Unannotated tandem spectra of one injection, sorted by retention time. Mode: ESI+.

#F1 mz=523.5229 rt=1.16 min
strong (>30%): 282.0844 506.8343
medium (5-30%): 207.0522 280.1156 314.8346 451.2126
weak (<5%): 205.0109 271.0167

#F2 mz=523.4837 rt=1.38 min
strong (>30%): 150.9403 151.1819 241.9617
medium (5-30%): 213.0531 270.2985 490.7717
weak (<5%): 300.0112

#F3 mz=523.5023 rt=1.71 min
strong (>30%): 298.9592 301.1467 388.9597 504.4975
medium (5-30%): 279.1779 284.0519 300.1779
weak (<5%): 207.2054

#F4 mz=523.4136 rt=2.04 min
strong (>30%): 205.0529 206.9281 268.0220 280.1153 298.0220 370.0850 468.0842
medium (5-30%): 256.2093 265.3019 299.1729 349.0096 377.0511 477.0830 504.2665 506.3018
weak (<5%): 447.1042

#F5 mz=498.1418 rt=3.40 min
strong (>30%): 435.8445 479.8789 480.8778
medium (5-30%): 409.8741 417.8625 425.7831 433.8063 436.8274 437.7830 451.8462 453.8732 454.8705 459.8236 461.8606 462.8697 477.8904 478.8920 481.9051

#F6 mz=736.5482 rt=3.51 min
strong (>30%): 516.8719 517.8844
medium (5-30%): 314.7656 435.7147 445.8590 458.7318 475.8257 487.8007 515.8703
weak (<5%): 514.9597 516.1281 568.5890 570.1218 570.3972 652.9908 672.6473 675.8031 718.8571

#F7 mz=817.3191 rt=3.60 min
strong (>30%): 419.9506
medium (5-30%): 329.9637 420.1678 420.9012

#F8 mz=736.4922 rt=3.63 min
strong (>30%): 420.0301 421.0867 495.8555 496.8612 497.9101 512.8758 515.9756 517.7990 647.1733 699.0797 716.9915 720.2435
medium (5-30%): 385.8839 497.3030 585.0868 655.2393 658.7766 664.9309

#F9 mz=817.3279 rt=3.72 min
strong (>30%): 419.9629
medium (5-30%): 420.9406 522.8342 536.9906 548.8973 595.0515 598.2722 611.8043 679.8360 695.9621 745.6470 753.9598 770.8669 779.7446 780.8460 782.8350 799.7091 800.5223

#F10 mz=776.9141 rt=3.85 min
strong (>30%): 495.8795 555.0718
medium (5-30%): 494.9074 497.0002 497.9032 525.5611 553.0293 553.9850 555.9290 557.1400 569.2094 572.1851 694.8658 739.1788 741.0631
weak (<5%): 493.9825 543.1154 663.9280

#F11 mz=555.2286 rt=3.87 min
strong (>30%): 287.9160 288.9131 301.9369 537.0347
medium (5-30%): 435.8342 437.8940 445.9301 453.8711 464.0374 465.9775 480.0186 480.8763 481.9798 495.8914 497.7952 519.9900 537.1803 538.0721

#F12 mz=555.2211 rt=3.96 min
strong (>30%): 452.8706 495.8837 496.8405
medium (5-30%): 376.8033 394.7324 394.9342 425.8032 453.8638 461.8823 465.9992 478.8369 479.9402 480.9289 493.8083 497.0514 497.9038 501.0855 517.0531

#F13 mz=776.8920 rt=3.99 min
strong (>30%): 555.0011
medium (5-30%): 495.9029 497.9144 552.9503 555.9818
weak (<5%): 496.9864 498.8638 555.2474 717.0575

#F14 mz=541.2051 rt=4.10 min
strong (>30%): 260.8353 379.9911 401.0086 464.8587 465.8105 481.8190 483.0061 483.7394 522.0220 522.3989 522.9622 524.9281
medium (5-30%): 410.9912 413.8968 468.8968 514.0801 514.3862 515.2069

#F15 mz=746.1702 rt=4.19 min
strong (>30%): 496.9197 497.9200 498.8737 523.9546
medium (5-30%): 381.8092 495.9356 510.9595 512.9985 521.9351 522.9788 524.9508 536.0486
weak (<5%): 439.8519 499.0620 512.0159 514.0541 537.0168 727.0794

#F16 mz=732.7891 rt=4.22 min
strong (>30%): 508.9693 510.0056 510.9885 523.9417
medium (5-30%): 408.0216 424.0113 495.8591 496.7956 497.9101 498.8615 511.9616 512.1030 522.9506 586.1414 587.2070 714.0627 715.8179 716.1381

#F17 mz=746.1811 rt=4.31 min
strong (>30%): 417.8974 469.8195 502.7780 532.0066 533.0455 533.3535 533.9962 554.9407 581.6030 592.7758 593.7100 621.0228 626.9283 651.7717 682.1493 698.1172 707.6841 708.8662

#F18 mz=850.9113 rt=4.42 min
strong (>30%): 396.1086 704.4005 705.4064
medium (5-30%): 397.1030 706.3922
weak (<5%): 378.1551 397.3612 707.4117

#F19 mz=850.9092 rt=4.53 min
strong (>30%): 704.3401 705.3661
medium (5-30%): 378.1377 396.1452 397.1215 687.0533 706.3690 707.3111 753.9927 761.0474 813.2516
weak (<5%): 558.1602 633.8660 680.5846 698.0230 793.4591 822.0868 832.8361

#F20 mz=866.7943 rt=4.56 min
strong (>30%): 720.3427 721.3668 722.3728 723.3607 848.4739
medium (5-30%): 394.1216 412.1251 413.0931 414.1368 415.1186 577.3065 594.2722 703.4049 849.4862 850.3608 850.6223
weak (<5%): 851.4383 864.3580

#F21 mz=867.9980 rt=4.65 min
strong (>30%): 722.3776 723.3614
medium (5-30%): 414.1390 415.1872 722.6024 724.3420 850.4776
weak (<5%): 378.1342 396.1035 576.2699 848.4798 849.4442 851.5090

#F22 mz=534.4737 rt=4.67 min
strong (>30%): 299.9553 364.0013 421.0754 435.0286 436.0056 489.0425 506.1862
medium (5-30%): 296.9310 299.0347 318.0471 335.9848 346.1098 389.9879 422.0532 463.0233 490.1505 491.1502 507.1643

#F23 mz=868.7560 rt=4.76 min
strong (>30%): 850.4686 851.4761
medium (5-30%): 722.4063 723.4442 724.3927 852.4637 866.4797
weak (<5%): 414.1393

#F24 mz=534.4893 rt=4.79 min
strong (>30%): 303.9828 349.9918 421.0063 435.0744 449.0502 489.1317 506.1353
medium (5-30%): 236.9456 251.0397 335.8819 393.0127 407.0677 421.9560 436.0112 461.1286 490.1735 491.1445 507.1053

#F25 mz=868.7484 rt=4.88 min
strong (>30%): 850.4729 851.4263 866.4620
medium (5-30%): 706.4180 707.3922 722.3577 723.4515 852.4694 866.7286
weak (<5%): 398.1804 704.4264

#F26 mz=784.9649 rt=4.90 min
strong (>30%): 403.9476
medium (5-30%): 313.9731 401.9383 404.9822
weak (<5%): 402.9462 606.0613

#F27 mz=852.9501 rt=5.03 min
strong (>30%): 706.3635 707.4025
medium (5-30%): 380.1150 398.1789 399.1623 708.4039 709.4433

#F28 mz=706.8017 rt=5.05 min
strong (>30%): 398.1202 560.2468 561.2751
medium (5-30%): 399.1743 562.2783
weak (<5%): 381.2008 400.1479

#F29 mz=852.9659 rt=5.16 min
strong (>30%): 706.4015 707.3944
medium (5-30%): 398.1671 399.1836 708.4262 850.5875

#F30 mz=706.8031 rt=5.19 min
strong (>30%): 398.1339 560.2361 561.1986
medium (5-30%): 380.1223 399.1236
weak (<5%): 366.1533 400.1565 562.1360 563.2878 688.4458

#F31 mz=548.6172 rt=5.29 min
strong (>30%): 237.0477 317.9411 318.9496 378.0770 435.1016 449.0754 503.1132 520.1667
medium (5-30%): 322.0196 332.8993 364.0040 391.8975 421.0062 464.0354 475.0432 513.1400 521.1073 531.2473

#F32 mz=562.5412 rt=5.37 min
strong (>30%): 332.0670 349.9995 378.0249 449.0836 450.0856 463.0940 517.1945 534.1863
medium (5-30%): 237.0225 251.0163 351.0562 404.0637 421.0562 464.0903 477.0550 491.1368 535.2338 544.2172

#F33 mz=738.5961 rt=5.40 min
strong (>30%): 639.3089 706.3204 707.3333 710.3461 720.2981
medium (5-30%): 285.9543 412.9806 562.2302 607.2993 625.2805 678.3279 679.3088 688.3639 693.3402 702.3394 711.4016 720.4728 721.3815

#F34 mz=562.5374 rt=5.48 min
strong (>30%): 350.0253 378.0507 449.0533 463.0764 534.2028
medium (5-30%): 236.9963 332.0125 335.9866 351.0149 421.0784 450.0585 464.1330 477.0707 491.1035 517.1520 518.1395 535.1776 544.1530

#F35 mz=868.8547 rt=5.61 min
strong (>30%): 413.1039 836.4371 849.4334 850.5068 851.3674
medium (5-30%): 251.0117 395.0725 396.0982 414.1257 576.2080 580.0474 722.3589 723.4252 812.1182 832.2053 837.4734 851.5771 852.2468

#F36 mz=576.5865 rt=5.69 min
strong (>30%): 364.0139 463.0785 548.2190
medium (5-30%): 250.9815 332.0366 346.0830 350.0259 378.0054 392.0573 418.0568 435.0804 464.0954 477.1056 491.0826 531.2238 532.1497 549.2355 558.2332

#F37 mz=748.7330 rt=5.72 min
strong (>30%): 398.1234 467.9088 510.9525 602.2759 603.3357 688.3698
medium (5-30%): 381.1377 399.1466 466.9738 468.9206 495.1175 509.9987 511.8763 512.9442 542.2644 689.3792 690.3944 732.3538

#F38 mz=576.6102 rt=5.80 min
strong (>30%): 350.0671 463.1080 548.2144
medium (5-30%): 237.0039 251.0077 346.0692 364.1079 378.0554 392.0547 418.0944 435.1165 464.1149 477.1594 491.1048 531.1817 532.1917 549.2368 558.1919

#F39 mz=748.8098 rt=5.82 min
strong (>30%): 602.2714 603.3129 688.3170
medium (5-30%): 366.0853 380.2359 380.9972 398.1295 482.9255 487.8810 492.0531 499.9597 511.8325 512.9698 536.9254 649.1973 689.4226 729.2168 730.0908

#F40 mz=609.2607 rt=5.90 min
strong (>30%): 315.9388 384.0220 536.0531 552.1637 575.8660 587.3657
medium (5-30%): 239.8967 284.0164 314.0217 349.0218 387.8884 388.0579 527.9280 550.1154 576.1010 589.2095 590.9933 593.1189

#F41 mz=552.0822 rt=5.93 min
strong (>30%): 246.1468 261.9594 287.9531 316.0116 460.9709 467.9713 474.0534 478.8932 492.1066 518.9430 532.8998 533.1443
medium (5-30%): 465.8206 466.9023 472.9654 477.8475 520.0496 533.8374

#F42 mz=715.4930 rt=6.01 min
strong (>30%): 384.9490 386.9441 478.0049 556.9957 578.1321 596.1525 696.2700
medium (5-30%): 266.9261 366.9113 368.9527 437.9704 438.9516 557.9667 560.0892 561.1191 579.0521 678.2835 697.2280

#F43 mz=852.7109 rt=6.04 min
strong (>30%): 398.1355 706.3892 707.3853
medium (5-30%): 399.0229 708.3703
weak (<5%): 380.0584 836.4706

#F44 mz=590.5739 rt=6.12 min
strong (>30%): 364.0295 477.1056 505.1346 562.2909
medium (5-30%): 223.0551 250.9859 346.0659 364.9883 391.9944 393.0091 432.0370 449.1346 450.0726 478.1443 545.2241 546.2944 563.2954 572.2314

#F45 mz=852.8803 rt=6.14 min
strong (>30%): 706.3978 707.3753
medium (5-30%): 398.1315 399.1678 708.4303
weak (<5%): 381.0530 555.5845 634.0074 637.0244 647.9346 661.0438 742.8656 816.1097 818.0039 833.4818

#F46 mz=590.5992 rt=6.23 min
strong (>30%): 364.0361 477.1232 505.1429 562.2134
medium (5-30%): 250.9412 318.9856 340.0264 346.0808 374.0603 391.9799 392.9932 431.9965 449.1308 477.9584 478.2662 545.1838 563.2979 572.3065

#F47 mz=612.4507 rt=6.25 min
strong (>30%): 584.3569
medium (5-30%): 289.9906 350.9906 357.0359 376.9090 390.0321 408.1155 442.8965 444.1207 499.3344 505.3659 517.1470 517.9905 555.1782 571.8329 585.2946 594.1927 596.0709

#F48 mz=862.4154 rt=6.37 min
strong (>30%): 332.9905 408.1924 410.0528 417.9222 481.0456 507.0883 509.0802 539.1783 614.1011 713.8348 743.9742 747.0845 749.3938 819.1042 824.8957 843.1301 844.2646 844.9926

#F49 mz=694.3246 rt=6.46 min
strong (>30%): 444.8137 465.9240 466.8942 487.8978 488.8942
medium (5-30%): 227.9908 429.8824 445.8157 447.9189 448.8967 489.9211
weak (<5%): 464.9411 467.8922 469.8775

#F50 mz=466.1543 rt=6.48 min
strong (>30%): 429.8963 447.8760 448.8545
medium (5-30%): 422.8279 430.8582
weak (<5%): 445.9048 449.9148

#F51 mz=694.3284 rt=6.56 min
strong (>30%): 444.8247 465.8724 487.9504 488.9258
medium (5-30%): 382.9474 445.7950 447.8898 466.8806 489.9396 662.5251 675.0309 676.1301
weak (<5%): 227.8762 431.0222 467.8546 486.9445 659.0711 677.1002

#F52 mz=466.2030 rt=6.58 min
strong (>30%): 429.8747 447.8712 448.8865
medium (5-30%): 422.8331 430.8348 445.9156 449.8503

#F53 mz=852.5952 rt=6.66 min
strong (>30%): 706.3630 707.3297
medium (5-30%): 398.1140 399.1554 645.1581 645.9812 708.3568 833.1783 834.2063
weak (<5%): 366.1093 432.8035 623.2252 766.5538 814.9927 816.0875 835.0616 836.3196 850.5292

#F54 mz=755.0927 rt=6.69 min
strong (>30%): 449.8897 465.8922
medium (5-30%): 374.8351 450.9702 466.8428 533.9849 546.9304 549.0640 672.0918 672.8925 695.0218 717.1303 724.2298 735.0764 735.9699 736.2500 737.1443 738.3317

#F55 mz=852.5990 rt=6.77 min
strong (>30%): 443.0264 706.3787 707.3488
medium (5-30%): 398.0569 399.1606 481.1375 515.9974 537.0548 639.1255 644.1093 645.9714 707.5760 708.3618 726.2732 817.3229 818.2014 833.1645 834.1730

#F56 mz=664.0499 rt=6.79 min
strong (>30%): 551.1747 552.1739 583.0219 607.2753 645.1393 646.1266 647.0930
medium (5-30%): 341.0564 458.0082 530.1467 581.0845 590.1082 593.1472 608.2925 618.0145 628.2360 632.0688 648.2482

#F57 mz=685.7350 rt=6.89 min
strong (>30%): 465.8808
medium (5-30%): 463.9135 464.8671 466.8987

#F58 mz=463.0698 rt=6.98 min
strong (>30%): 242.9460 443.0274 445.9534
medium (5-30%): 147.1784 188.9189 243.9830 258.0844 260.9904 278.0056 312.0218 320.8343 344.0530 378.9207 425.2762 427.1158 444.0886 445.1902 445.7579

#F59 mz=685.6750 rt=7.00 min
strong (>30%): 465.8877 466.9385
medium (5-30%): 266.9905 310.8342 375.0231 381.0182 394.9595 457.0217 463.8632 479.9800 495.1101 602.0569 641.9906 666.1332 666.9341 667.2902 668.0699 669.2833

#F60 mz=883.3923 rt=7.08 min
strong (>30%): 410.9763 429.0807 591.1818
medium (5-30%): 381.1012 397.8347 430.1086 444.0123 482.1165 494.0361 507.0111 513.0660 676.1099 737.1974 737.4730 846.2133 864.2993 865.4081 866.4185

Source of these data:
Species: Fungi
Acquired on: amaZon X
Preparation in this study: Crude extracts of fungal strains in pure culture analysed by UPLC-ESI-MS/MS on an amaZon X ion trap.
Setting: root endosphere isolate
Method: UPLC-ESI-MS/MS, amaZon X
Material: crude extract of pure fungal culture
Title: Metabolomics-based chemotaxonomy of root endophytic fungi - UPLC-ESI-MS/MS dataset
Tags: Endophytes, Fungi
